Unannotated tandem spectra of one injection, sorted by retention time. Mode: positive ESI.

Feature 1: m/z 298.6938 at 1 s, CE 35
52.0986 / 81.5, 59.0498 / 92.4, 59.0575 / 92.4
63.3209 / 89.8, 72.7718 / 93.3, 81.6872 / 88.4
160.0502 / 100.0

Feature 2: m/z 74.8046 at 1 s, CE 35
61.5451 / 86.4, 64.8393 / 100.0, 69.8671 / 83.5

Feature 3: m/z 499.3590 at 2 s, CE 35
70.9697 / 99.0, 88.0283 / 80.6, 100.1278 / 99.9
115.9913 / 100.0

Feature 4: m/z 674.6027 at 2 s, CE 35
50.0133 / 74.7, 60.0922 / 85.4, 60.9125 / 77.2
96.1194 / 85.5, 108.0725 / 84.1, 271.9358 / 92.1
275.1040 / 100.0, 390.0529 / 94.3, 391.7723 / 91.6
537.0143 / 93.8

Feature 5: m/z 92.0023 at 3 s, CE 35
52.6842 / 70.3, 64.9783 / 67.0, 68.4662 / 73.9
69.0808 / 100.0, 71.7765 / 80.0, 83.1627 / 86.3

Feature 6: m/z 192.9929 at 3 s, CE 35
55.2929 / 79.4, 59.9203 / 73.1, 60.2906 / 96.1
62.8394 / 82.2, 80.6722 / 78.8, 82.9332 / 100.0
137.6332 / 94.4

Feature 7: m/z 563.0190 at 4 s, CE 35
50.3660 / 78.1, 65.9891 / 69.9, 101.5695 / 79.5
116.6534 / 99.6, 128.2706 / 88.4, 141.6007 / 83.0
141.8864 / 91.5, 252.3244 / 84.6, 551.9651 / 100.0

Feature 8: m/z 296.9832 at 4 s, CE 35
55.0338 / 81.5, 155.9900 / 96.7, 157.9319 / 94.4
238.2325 / 100.0

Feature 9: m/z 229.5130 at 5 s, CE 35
57.2869 / 80.8, 58.0782 / 73.1, 64.0848 / 75.7
69.3884 / 77.3, 85.3935 / 78.3, 117.5517 / 81.9
131.2178 / 81.9, 146.2194 / 87.3, 173.9249 / 100.0

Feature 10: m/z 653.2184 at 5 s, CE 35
75.0789 / 85.1, 87.0911 / 84.9, 497.7607 / 83.1
609.6250 / 100.0

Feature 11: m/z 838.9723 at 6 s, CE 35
66.0847 / 79.4, 195.0667 / 100.0, 210.1230 / 87.9
349.1692 / 98.5, 377.6949 / 89.9, 512.8911 / 95.4

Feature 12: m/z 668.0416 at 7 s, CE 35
54.3384 / 64.6, 56.1597 / 73.2, 57.5738 / 63.6
59.1516 / 66.1, 63.8111 / 82.5, 70.6814 / 70.0
101.6707 / 70.5, 111.5707 / 93.2, 369.1553 / 90.1
525.3881 / 100.0

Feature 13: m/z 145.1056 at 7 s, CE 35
56.9832 / 95.0, 65.0076 / 93.5, 70.3880 / 94.0
98.7614 / 97.8, 99.6065 / 95.2, 134.0826 / 100.0

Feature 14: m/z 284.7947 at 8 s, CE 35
53.0618 / 88.8, 58.4330 / 90.4, 91.4448 / 88.4
109.6193 / 89.1, 110.1882 / 77.4, 140.1985 / 81.8
180.7790 / 88.7, 221.9050 / 100.0

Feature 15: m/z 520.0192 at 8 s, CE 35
51.6982 / 73.7, 58.1739 / 74.8, 63.2107 / 71.2
71.9453 / 81.0, 156.2324 / 98.7, 162.7242 / 85.1
165.6338 / 79.5, 167.4063 / 90.9, 262.0562 / 100.0
334.5893 / 88.1

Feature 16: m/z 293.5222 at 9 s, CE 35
51.2460 / 72.7, 61.1195 / 81.3, 89.7655 / 100.0
139.4484 / 89.1, 165.5790 / 84.9, 184.2038 / 95.8
226.7787 / 93.9

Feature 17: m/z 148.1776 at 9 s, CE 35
52.3930 / 73.5, 55.5507 / 81.5, 57.3217 / 82.8
62.0592 / 86.3, 94.1993 / 92.4, 137.8781 / 100.0

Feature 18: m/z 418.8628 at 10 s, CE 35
54.1776 / 68.7, 55.7851 / 90.5, 67.2654 / 100.0

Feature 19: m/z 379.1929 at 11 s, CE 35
53.0142 / 68.0, 53.3871 / 68.9, 58.2596 / 80.3
60.0442 / 77.9, 60.6501 / 81.1, 75.5053 / 92.1
115.6350 / 85.9, 127.1766 / 92.5, 181.6714 / 88.0
214.5509 / 90.1, 242.4750 / 95.4, 377.1749 / 100.0

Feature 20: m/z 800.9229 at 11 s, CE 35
61.2035 / 68.6, 85.6036 / 75.8, 95.7274 / 76.2
110.9661 / 83.8, 133.5230 / 84.7, 161.6001 / 78.7
246.3668 / 93.3, 399.2617 / 100.0, 513.1055 / 88.8

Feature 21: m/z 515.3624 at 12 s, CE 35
75.8904 / 67.0, 183.8993 / 100.0, 205.8302 / 79.9
234.1756 / 81.4, 275.3362 / 81.4, 400.9677 / 91.8

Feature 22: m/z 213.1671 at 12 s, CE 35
51.7451 / 71.8, 54.5353 / 78.5, 55.2956 / 68.8
59.3532 / 76.3, 64.0147 / 84.7, 67.3692 / 97.8
68.5155 / 79.7, 83.3430 / 94.0, 89.4084 / 96.0
144.0254 / 81.0, 163.6817 / 86.9, 169.8808 / 100.0

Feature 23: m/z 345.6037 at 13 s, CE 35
51.2166 / 74.1, 53.5600 / 64.9, 54.6555 / 72.0
55.9754 / 65.4, 61.3609 / 76.8, 73.1125 / 78.1
106.0896 / 87.0, 108.0858 / 83.3, 113.8059 / 100.0
118.7675 / 80.0, 320.5892 / 93.0

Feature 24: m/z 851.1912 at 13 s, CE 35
105.9868 / 81.2, 143.9380 / 91.5, 160.7981 / 82.2
250.2241 / 85.1, 489.9931 / 100.0, 538.0673 / 83.4

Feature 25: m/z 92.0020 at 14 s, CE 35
50.7761 / 79.1, 55.2433 / 100.0, 80.1911 / 96.2
81.1361 / 87.8, 86.2342 / 94.3

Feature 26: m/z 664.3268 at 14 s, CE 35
53.9996 / 63.8, 73.0037 / 92.7, 240.8546 / 90.1
255.8982 / 82.0, 304.7296 / 92.3, 386.0645 / 97.0
491.1023 / 89.2, 573.8099 / 100.0

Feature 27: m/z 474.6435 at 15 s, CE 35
67.0179 / 72.2, 249.8676 / 99.6, 259.1879 / 85.2
320.3232 / 100.0, 383.7807 / 95.9

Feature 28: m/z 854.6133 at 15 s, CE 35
227.0971 / 90.2, 310.9783 / 89.5, 392.7842 / 100.0
502.5092 / 94.8

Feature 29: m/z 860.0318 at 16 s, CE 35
71.0048 / 64.2, 71.9936 / 74.2, 483.3881 / 99.7
514.0980 / 81.9, 584.5369 / 88.9, 634.7472 / 90.1
745.5849 / 100.0

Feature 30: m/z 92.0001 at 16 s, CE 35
61.3604 / 91.8, 68.3399 / 95.1, 88.6405 / 100.0

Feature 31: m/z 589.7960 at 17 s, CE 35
52.2616 / 79.6, 52.2881 / 81.7, 96.6527 / 82.0
104.0694 / 78.9, 133.0370 / 87.4, 164.5931 / 100.0
195.1117 / 82.3

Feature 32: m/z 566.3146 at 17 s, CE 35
78.9162 / 90.3, 104.9355 / 92.2, 107.8606 / 84.0
192.1519 / 94.8, 248.3052 / 90.2, 295.0707 / 84.1
314.3893 / 100.0

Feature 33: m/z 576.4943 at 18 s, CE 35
57.0722 / 76.0, 109.0376 / 90.2, 125.1420 / 90.9
344.4274 / 89.8, 558.6711 / 100.0

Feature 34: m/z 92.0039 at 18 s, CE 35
51.9725 / 68.0, 62.0130 / 74.3, 76.3587 / 75.7
77.6050 / 100.0, 88.9703 / 80.4

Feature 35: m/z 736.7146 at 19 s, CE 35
171.9271 / 85.8, 369.4409 / 89.4, 378.3087 / 90.1
674.4465 / 100.0

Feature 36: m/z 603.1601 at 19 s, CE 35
64.9449 / 72.2, 217.7762 / 80.7, 283.3239 / 82.4
298.2948 / 75.8, 381.3956 / 100.0

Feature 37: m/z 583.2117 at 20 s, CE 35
69.7447 / 73.7, 84.7237 / 74.1, 85.6163 / 71.4
110.7146 / 77.7, 170.1245 / 94.9, 174.9970 / 83.2
206.2682 / 88.9, 207.7460 / 91.8, 325.7768 / 100.0

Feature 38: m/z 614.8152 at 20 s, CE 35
79.9637 / 81.0, 112.9995 / 100.0, 133.0910 / 84.6
139.1021 / 83.6, 228.7922 / 91.9, 269.8221 / 98.2
364.2113 / 95.6

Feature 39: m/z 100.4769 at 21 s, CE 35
53.8576 / 86.7, 57.4073 / 89.2, 61.1128 / 90.0
68.7766 / 99.5, 89.2658 / 100.0, 90.6037 / 93.0

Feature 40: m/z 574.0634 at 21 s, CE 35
50.9158 / 77.8, 59.0680 / 63.4, 101.0137 / 73.0
336.2933 / 91.2, 420.2734 / 100.0, 475.3482 / 94.7

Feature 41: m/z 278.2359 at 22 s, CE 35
55.8058 / 78.6, 56.7305 / 90.0, 71.4903 / 100.0
78.5910 / 97.0, 83.5056 / 88.5, 130.2108 / 96.6
193.4066 / 85.2

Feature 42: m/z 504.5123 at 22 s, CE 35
66.2934 / 87.3, 75.6292 / 87.7, 83.6623 / 94.0
85.3784 / 79.9, 118.6573 / 77.1, 118.9640 / 87.3
124.6212 / 82.3, 125.6115 / 78.9, 208.6142 / 100.0
243.2834 / 96.1, 357.2715 / 84.5

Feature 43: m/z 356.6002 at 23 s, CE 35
53.6386 / 77.9, 55.5602 / 83.7, 55.9184 / 69.3
87.4510 / 92.0, 88.7060 / 83.1, 149.6339 / 100.0
156.3218 / 92.2, 218.5131 / 87.9, 286.9995 / 90.3
294.6620 / 87.5

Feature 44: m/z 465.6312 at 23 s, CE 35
58.8845 / 74.4, 59.8322 / 74.1, 73.0294 / 81.8
96.3523 / 80.7, 100.7316 / 92.8, 154.3712 / 100.0
271.5240 / 87.8, 355.8161 / 93.9

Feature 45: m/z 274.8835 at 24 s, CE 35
59.0758 / 77.1, 79.0856 / 85.3, 92.0032 / 91.5
97.0802 / 89.0, 148.1780 / 100.0, 215.1816 / 87.6
246.0759 / 98.6

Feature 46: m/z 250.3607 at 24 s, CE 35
54.2693 / 78.9, 74.3564 / 91.3, 77.4669 / 99.8
97.8039 / 78.9, 102.6960 / 94.9, 139.6711 / 96.6
150.0258 / 100.0, 184.4061 / 89.2, 227.4228 / 92.3
243.7740 / 95.8

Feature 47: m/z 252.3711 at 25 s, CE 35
82.9021 / 84.7, 107.9831 / 100.0, 186.8837 / 90.7
234.9835 / 97.3

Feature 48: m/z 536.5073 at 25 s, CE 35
56.0175 / 83.9, 74.4528 / 78.7, 83.1362 / 90.9
126.6366 / 85.5, 201.2355 / 100.0

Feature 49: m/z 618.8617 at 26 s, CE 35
57.7026 / 81.0, 59.7183 / 84.3, 77.3194 / 85.1
142.8180 / 100.0

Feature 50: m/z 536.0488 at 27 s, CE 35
63.0225 / 93.4, 157.0233 / 93.0, 186.8207 / 98.1
204.8065 / 100.0

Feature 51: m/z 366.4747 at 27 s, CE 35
78.9710 / 79.6, 83.8351 / 85.7, 110.1535 / 86.9
166.9237 / 100.0, 179.3054 / 84.0

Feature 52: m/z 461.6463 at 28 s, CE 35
52.9255 / 75.6, 60.0814 / 78.1, 66.0180 / 72.5
66.9586 / 85.5, 137.1140 / 100.0, 181.7790 / 94.6
288.3465 / 84.1, 348.1735 / 86.7

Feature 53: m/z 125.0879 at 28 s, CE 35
57.4163 / 75.4, 61.9233 / 83.3, 91.1597 / 100.0

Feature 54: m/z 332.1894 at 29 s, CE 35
60.0772 / 94.2, 202.1390 / 96.5, 202.1572 / 86.4
303.9997 / 99.3, 323.0280 / 100.0

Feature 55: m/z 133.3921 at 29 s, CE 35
62.2717 / 90.0, 66.1459 / 88.8, 112.9414 / 100.0

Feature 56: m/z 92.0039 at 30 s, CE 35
75.0333 / 100.0

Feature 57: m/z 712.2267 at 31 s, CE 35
54.9749 / 65.5, 56.5370 / 66.5, 80.2547 / 65.6
85.6749 / 70.4, 92.1161 / 74.4, 122.7426 / 80.6
177.3188 / 100.0, 182.7687 / 79.7, 279.8363 / 89.2

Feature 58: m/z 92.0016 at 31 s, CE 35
59.9709 / 90.5, 73.9157 / 100.0, 86.4250 / 88.2

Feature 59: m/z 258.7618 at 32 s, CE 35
53.4039 / 77.7, 63.3278 / 83.6, 63.7958 / 82.8
93.2723 / 89.5, 242.0683 / 100.0

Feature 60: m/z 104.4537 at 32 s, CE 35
50.4091 / 86.0, 76.2835 / 100.0

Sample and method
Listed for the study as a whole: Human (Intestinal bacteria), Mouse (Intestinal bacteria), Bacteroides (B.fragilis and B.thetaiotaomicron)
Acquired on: Thermo Q-Exactive HF
Study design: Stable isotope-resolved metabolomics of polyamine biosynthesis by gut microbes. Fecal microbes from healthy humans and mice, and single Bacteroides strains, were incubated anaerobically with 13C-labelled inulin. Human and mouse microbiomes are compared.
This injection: method: HILIC-HRMS; material: microbial cells; time: 24 h; treatment: 13C-labelled inulin tracer; sample source: Human feces
Data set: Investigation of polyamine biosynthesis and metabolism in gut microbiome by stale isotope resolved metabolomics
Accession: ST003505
